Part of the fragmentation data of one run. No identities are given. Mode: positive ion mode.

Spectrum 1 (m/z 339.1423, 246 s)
| m/z | rel. int. |
|---|---|
| 339.1447 | 999 |
| 337.2000 | 203 |
| 319.1217 | 203 |
| 317.1126 | 367 |
| 308.2095 | 185 |
| 302.1047 | 185 |
| 296.1259 | 225 |
| 281.0951 | 178 |
| 273.1133 | 207 |
| 257.1210 | 174 |
| 231.0765 | 182 |
| 227.1813 | 200 |
| 223.1259 | 229 |
| 197.0495 | 193 |
| 168.1019 | 233 |
| 127.1106 | 182 |
| 99.0411 | 156 |
| 84.9595 | 203 |

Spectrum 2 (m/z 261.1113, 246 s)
| m/z | rel. int. |
|---|---|
| 261.1111 | 999 |
| 248.1534 | 100 |
| 245.1339 | 150 |
| 243.1779 | 72 |
| 243.1546 | 83 |
| 241.1586 | 83 |
| 239.1354 | 78 |
| 230.0671 | 70 |
| 221.2184 | 70 |
| 215.1305 | 85 |
| 202.1433 | 136 |
| 197.1192 | 139 |
| 196.1063 | 83 |
| 180.0075 | 88 |
| 176.0773 | 122 |
| 171.1397 | 74 |
| 151.0728 | 72 |
| 123.0781 | 98 |

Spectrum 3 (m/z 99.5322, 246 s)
| m/z | rel. int. |
|---|---|
| 98.0059 | 409 |
| 97.0299 | 999 |
| 97.0095 | 543 |
| 88.0224 | 606 |
| 82.0136 | 440 |

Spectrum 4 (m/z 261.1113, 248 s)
| m/z | rel. int. |
|---|---|
| 261.1115 | 999 |
| 250.1299 | 71 |
| 237.0442 | 92 |
| 230.1305 | 120 |
| 221.1178 | 63 |
| 219.1129 | 60 |
| 217.0879 | 73 |
| 215.1368 | 76 |
| 207.1379 | 59 |
| 206.9775 | 59 |
| 201.1043 | 76 |
| 185.1329 | 95 |
| 183.9676 | 69 |
| 166.0645 | 63 |
| 161.0984 | 55 |
| 151.0719 | 152 |
| 109.0983 | 62 |
| 109.0630 | 68 |

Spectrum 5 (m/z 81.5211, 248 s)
| m/z | rel. int. |
|---|---|
| 79.9077 | 216 |
| 79.5470 | 67 |
| 79.0188 | 999 |

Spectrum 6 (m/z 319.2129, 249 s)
| m/z | rel. int. |
|---|---|
| 310.1517 | 309 |
| 308.1816 | 321 |
| 301.2043 | 963 |
| 290.2137 | 297 |
| 259.0617 | 279 |
| 215.1298 | 999 |
| 197.1221 | 303 |
| 189.0036 | 363 |
| 184.0594 | 321 |
| 183.0698 | 279 |
| 163.1154 | 266 |
| 152.1182 | 315 |
| 147.0652 | 333 |
| 145.0498 | 424 |
| 129.0552 | 357 |
| 127.0411 | 279 |
| 111.0440 | 690 |
| 101.0581 | 757 |

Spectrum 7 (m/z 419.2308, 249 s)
| m/z | rel. int. |
|---|---|
| 417.3008 | 488 |
| 401.2144 | 779 |
| 394.1999 | 480 |
| 380.3166 | 661 |
| 368.1317 | 448 |
| 265.1060 | 496 |
| 249.0979 | 425 |
| 245.1380 | 999 |
| 232.1346 | 425 |
| 231.1266 | 991 |
| 230.1215 | 440 |
| 227.1312 | 724 |
| 223.0843 | 433 |
| 216.0335 | 503 |
| 213.1120 | 858 |
| 175.0805 | 425 |
| 129.0514 | 440 |
| 83.0877 | 488 |

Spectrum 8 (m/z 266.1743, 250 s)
| m/z | rel. int. |
|---|---|
| 266.1782 | 715 |
| 263.0781 | 343 |
| 251.1438 | 262 |
| 237.1055 | 401 |
| 233.0228 | 394 |
| 232.1305 | 262 |
| 227.1813 | 525 |
| 227.1363 | 306 |
| 226.0817 | 394 |
| 225.1610 | 248 |
| 225.1304 | 248 |
| 225.1102 | 387 |
| 224.1279 | 999 |
| 210.0381 | 292 |
| 207.8861 | 292 |
| 207.1493 | 372 |
| 195.1071 | 430 |
| 101.0556 | 452 |

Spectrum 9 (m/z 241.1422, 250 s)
| m/z | rel. int. |
|---|---|
| 241.1398 | 999 |
| 237.8906 | 240 |
| 231.1067 | 237 |
| 222.1430 | 199 |
| 222.1000 | 285 |
| 220.0803 | 278 |
| 219.0452 | 267 |
| 208.1847 | 229 |
| 207.0663 | 225 |
| 205.1519 | 199 |
| 201.1043 | 207 |
| 197.1194 | 203 |
| 196.0969 | 240 |
| 179.1115 | 285 |
| 130.9993 | 225 |
| 127.1137 | 244 |
| 107.0830 | 207 |
| 82.0749 | 237 |

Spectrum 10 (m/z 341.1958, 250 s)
| m/z | rel. int. |
|---|---|
| 341.1917 | 999 |
| 339.2942 | 356 |
| 339.1994 | 223 |
| 339.1145 | 161 |
| 323.0624 | 182 |
| 321.1515 | 145 |
| 282.2441 | 173 |
| 277.1020 | 207 |
| 249.1387 | 155 |
| 206.0851 | 145 |
| 203.0649 | 176 |
| 199.0409 | 182 |
| 137.0953 | 186 |
| 137.0563 | 179 |
| 121.0971 | 145 |
| 105.0313 | 195 |
| 99.0411 | 182 |
| 97.1017 | 173 |

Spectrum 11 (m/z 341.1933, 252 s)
| m/z | rel. int. |
|---|---|
| 341.1946 | 999 |
| 323.2521 | 424 |
| 318.0455 | 416 |
| 309.0558 | 575 |
| 307.1798 | 394 |
| 287.1334 | 386 |
| 273.1111 | 416 |
| 266.0434 | 394 |
| 245.0655 | 538 |
| 241.1711 | 386 |
| 221.9948 | 484 |
| 221.1386 | 431 |
| 213.0863 | 545 |
| 212.1171 | 424 |
| 204.1157 | 386 |
| 203.1047 | 379 |
| 183.0645 | 424 |
| 85.0237 | 386 |

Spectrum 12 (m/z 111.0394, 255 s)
| m/z | rel. int. |
|---|---|
| 109.0214 | 598 |
| 102.1349 | 350 |
| 102.0319 | 741 |
| 100.0132 | 608 |
| 99.8667 | 134 |
| 97.0311 | 546 |
| 97.0115 | 679 |
| 96.0573 | 536 |
| 92.9501 | 598 |
| 91.0307 | 803 |
| 91.0071 | 422 |
| 90.1150 | 391 |
| 89.0038 | 649 |
| 88.9850 | 268 |
| 88.0210 | 999 |
| 79.0171 | 679 |

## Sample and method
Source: Homo sapiens
Mass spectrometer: maXis
This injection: method: maXis Impact, ESI positive; extract: ethanol-water (1:1); material: hand skin swab; time: 4 months after first collection (Time2)
Title: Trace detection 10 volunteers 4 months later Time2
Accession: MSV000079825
